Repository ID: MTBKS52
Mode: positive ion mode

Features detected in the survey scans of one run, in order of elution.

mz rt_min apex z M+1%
483.242 4.44 4.9e1 - -
842.095 4.44 2.0e1 - -
843.107 4.44 1.9e1 - -
679.601 4.44 1.2e1 - -
724.090 4.45 1.8e1 - -
235.171 4.46 1.1e1 - -
115.964 4.46 1.3e1 - -
141.958 4.47 3.1e1 - -
145.935 4.47 1.3e1 - -
339.067 4.47 1.2e1 - -
159.960 4.49 1.5e1 - -
100.507 4.49 1.2e1 - -
111.018 4.50 3.5e1 - -
496.217 4.51 1.6e1 - -
536.220 4.52 3.7e1 - -
737.394 4.52 1.7e1 - -
801.210 4.52 5.7e1 - -
655.151 4.52 1.0e1 - -
715.140 4.54 5.2e1 - -
579.168 4.55 4.5e1 - -
331.080 4.55 1.1e1 - -
186.956 4.56 3.3e1 - -
141.960 4.57 3.5e1 - -
111.520 4.57 8.1e0 - -
609.172 4.60 4.0e1 - -
788.198 4.60 3.9e1 - -
130.965 4.62 5.6e1 - -
126.956 4.62 8.1e0 - -
581.147 4.63 5.2e1 - -
114.972 4.63 1.3e1 - -
111.981 4.63 1.7e1 - -
193.085 4.65 2.8e1 - -
611.165 4.65 2.1e1 - -
543.177 4.66 6.0e1 - -
137.059 4.66 2.7e1 - -
358.138 4.67 5.5e1 - -
593.146 4.67 5.5e1 - -
193.081 4.67 1.7e1 - -
594.136 4.68 1.6e1 - -
577.149 4.68 2.6e1 - -
810.070 4.68 9.1e0 - -
165.053 4.69 3.4e1 - -
112.016 4.70 1.7e1 - -
577.140 4.71 2.7e1 - -
100.507 4.71 1.1e1 - -
141.957 4.72 3.8e1 - -
110.015 4.74 1.9e1 - -
186.959 4.75 4.3e1 - -
340.075 4.76 2.6e1 - -
331.071 4.77 8.1e0 - -
596.178 4.78 1.4e1 - -
479.119 4.79 5.1e1 - -
111.016 4.81 3.3e1 - -
102.012 4.81 1.0e1 - -
375.009 4.84 4.1e1 - -
207.062 4.84 3.7e1 - -
115.964 4.84 1.7e1 - -
100.502 4.84 1.2e1 - -
578.141 4.84 1.1e1 - -
758.343 4.85 3.3e1 - -
678.076 4.85 4.1e1 - -
854.123 4.85 3.8e1 - -
376.000 4.85 1.2e1 - -
195.059 4.86 2.0e1 - -
1625.351 4.87 3.0e1 - -
812.661 4.87 2.8e1 - -
1624.322 4.87 2.0e1 - -
1566.352 4.87 2.0e1 - -
1293.313 4.87 1.8e1 - -
1233.321 4.87 1.4e1 - -
177.051 4.88 6.7e1 - -
763.179 4.88 5.7e1 - -
1596.297 4.88 3.3e1 - -
1565.328 4.88 3.2e1 - -
783.154 4.88 2.3e1 - -
743.419 4.88 1.9e1 - -
870.119 4.88 1.4e1 - -
797.662 4.89 5.0e1 2 76
1541.394 4.89 4.9e1 - -
648.069 4.89 4.3e1 - -
649.077 4.89 2.9e1 - -
1256.212 4.89 1.2e1 - -
776.246 4.90 4.2e1 - -
1595.327 4.90 4.2e1 - -
413.057 4.90 3.3e1 - -
169.973 4.90 1.4e1 - -
595.165 4.92 3.3e1 - -
626.285 4.92 1.9e1 - -
677.162 4.93 1.9e1 - -
114.969 4.93 1.5e1 - -
100.504 4.94 1.2e1 - -
112.013 4.96 1.7e1 - -
567.163 4.97 4.8e1 1 34
111.979 4.97 1.4e1 - -
671.178 5.00 6.4e1 - -
595.156 5.00 3.3e1 - -
100.508 5.01 1.0e1 - -
158.002 5.01 1.4e1 - -
139.983 5.02 1.1e1 - -
546.115 5.02 1.0e1 - -
